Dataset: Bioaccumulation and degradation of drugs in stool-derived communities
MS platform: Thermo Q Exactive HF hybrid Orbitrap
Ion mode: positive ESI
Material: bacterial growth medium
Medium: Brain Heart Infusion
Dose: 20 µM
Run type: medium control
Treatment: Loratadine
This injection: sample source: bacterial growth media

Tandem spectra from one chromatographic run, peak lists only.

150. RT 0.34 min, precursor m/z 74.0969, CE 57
57.678, int 3; 74.097, int 100

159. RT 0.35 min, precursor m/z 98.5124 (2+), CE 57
55.935, int 30; 56.943, int 100; 57.274, int 3; 57.761, int 4; 57.935, int 11;
57.943, int 7; 72.938, int 79; 73.938, int 4; 87.004, int 21; 90.948, int 26;
108.959, int 5; 113.964, int 14; 131.975, int 9; 137.273, int 4; 142.325, int 4;
146.158, int 4

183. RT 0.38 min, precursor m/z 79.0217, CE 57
61.011, int 23; 62.019, int 7; 62.991, int 4; 63.998, int 100; 79.022, int 96

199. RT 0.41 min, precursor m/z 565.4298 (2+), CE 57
95.086, int 44; 106.940, int 21; 141.175, int 23; 164.984, int 46; 180.888, int 23;
225.078, int 23; 281.293, int 31; 282.279, int 81; 310.310, int 88; 313.274, int 31;
327.338, int 24; 341.306, int 100; 357.209, int 46; 399.723, int 50; 400.223, int 33;
413.232, int 24; 438.570, int 23; 641.154, int 23; 850.097, int 21; 1051.732, int 24

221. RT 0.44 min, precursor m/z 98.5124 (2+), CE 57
55.935, int 33; 56.520, int 8; 56.943, int 100; 57.935, int 10; 67.187, int 9;
70.065, int 8; 72.938, int 89; 83.686, int 7; 87.004, int 33; 88.417, int 9;
90.948, int 27; 94.687, int 10; 108.958, int 9; 113.964, int 23; 131.974, int 8;
172.978, int 8

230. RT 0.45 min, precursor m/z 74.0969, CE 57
56.050, int 1; 57.071, int 1; 74.097, int 100

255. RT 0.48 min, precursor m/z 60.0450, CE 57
60.045, int 100; 60.081, int 1

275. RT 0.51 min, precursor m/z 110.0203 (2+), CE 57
55.055, int 12; 64.047, int 5; 65.039, int 16; 67.042, int 75; 80.050, int 26;
82.066, int 100; 87.004, int 42; 92.050, int 7; 96.010, int 9; 112.040, int 20;
113.964, int 14; 131.974, int 9

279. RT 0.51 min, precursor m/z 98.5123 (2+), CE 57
55.055, int 11; 55.935, int 28; 56.943, int 77; 59.219, int 5; 64.044, int 5;
67.635, int 5; 70.066, int 24; 72.128, int 5; 72.938, int 100; 87.004, int 9;
90.948, int 35; 91.274, int 6; 105.198, int 6; 108.958, int 13; 113.964, int 13;
131.975, int 8; 134.783, int 6; 148.181, int 6; 163.835, int 6

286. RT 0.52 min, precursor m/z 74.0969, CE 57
56.050, int 2; 57.034, int 1; 57.071, int 1; 74.097, int 100

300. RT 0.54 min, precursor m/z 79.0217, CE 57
61.011, int 23; 62.019, int 7; 62.990, int 4; 63.998, int 100; 79.022, int 91

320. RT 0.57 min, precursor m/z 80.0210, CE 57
62.011, int 10; 62.015, int 28; 62.990, int 2; 63.018, int 3; 63.022, int 8;
63.998, int 66; 64.998, int 44; 65.002, int 56; 80.021, int 22; 80.025, int 100

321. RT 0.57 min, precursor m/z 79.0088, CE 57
61.011, int 23; 62.019, int 8; 62.990, int 4; 63.998, int 100

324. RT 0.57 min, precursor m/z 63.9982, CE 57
52.406, int 1; 59.967, int 9; 61.654, int 1; 63.998, int 100

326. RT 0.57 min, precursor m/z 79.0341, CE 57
61.011, int 23; 62.019, int 7; 62.990, int 4; 63.998, int 100

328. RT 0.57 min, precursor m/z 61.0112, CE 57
59.967, int 5; 61.011, int 100; 61.041, int 1

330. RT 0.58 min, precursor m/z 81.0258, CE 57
63.007, int 24; 64.015, int 8; 64.986, int 4; 65.994, int 100

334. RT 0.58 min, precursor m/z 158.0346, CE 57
61.011, int 6; 62.015, int 4; 63.998, int 30; 64.998, int 6; 65.002, int 6;
79.022, int 100; 80.021, int 17; 80.025, int 67; 94.066, int 3; 95.050, int 5;
112.113, int 2; 140.053, int 6

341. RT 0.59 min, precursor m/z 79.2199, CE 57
61.011, int 23; 62.019, int 7; 62.990, int 4; 63.998, int 100

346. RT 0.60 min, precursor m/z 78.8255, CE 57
61.011, int 23; 62.019, int 7; 62.990, int 4; 63.998, int 100

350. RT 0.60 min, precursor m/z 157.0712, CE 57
61.011, int 5; 63.998, int 24; 79.022, int 100

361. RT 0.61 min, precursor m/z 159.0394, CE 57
61.011, int 7; 63.007, int 5; 63.998, int 25; 65.994, int 22; 79.022, int 100;
81.017, int 98

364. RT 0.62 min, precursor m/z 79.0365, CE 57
61.011, int 23; 62.019, int 7; 62.990, int 4; 63.998, int 100

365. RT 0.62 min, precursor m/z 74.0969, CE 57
56.050, int 1; 57.070, int 1; 74.097, int 100

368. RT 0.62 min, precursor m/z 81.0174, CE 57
63.007, int 23; 64.015, int 7; 64.986, int 4; 65.994, int 100; 81.017, int 89

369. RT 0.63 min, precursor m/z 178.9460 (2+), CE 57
55.935, int 29; 56.943, int 29; 61.011, int 24; 62.019, int 6; 63.998, int 7;
71.930, int 13; 72.938, int 51; 79.022, int 74; 89.940, int 7; 90.948, int 26;
107.950, int 8; 108.958, int 4; 120.941, int 11; 125.961, int 10; 134.956, int 77;
138.951, int 8; 150.951, int 100; 152.967, int 73; 168.962, int 49; 175.982, int 4;
178.946, int 6; 196.957, int 7

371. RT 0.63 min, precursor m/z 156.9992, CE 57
61.011, int 5; 63.998, int 20; 79.022, int 100

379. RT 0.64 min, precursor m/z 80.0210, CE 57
62.011, int 15; 62.015, int 41; 62.991, int 4; 63.018, int 5; 63.022, int 12;
63.998, int 100; 64.998, int 67; 65.002, int 86; 80.021, int 39

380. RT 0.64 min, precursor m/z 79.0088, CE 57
61.011, int 22; 62.019, int 7; 62.991, int 4; 63.998, int 100

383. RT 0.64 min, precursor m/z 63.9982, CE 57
55.999, int 2; 59.967, int 9; 63.998, int 100
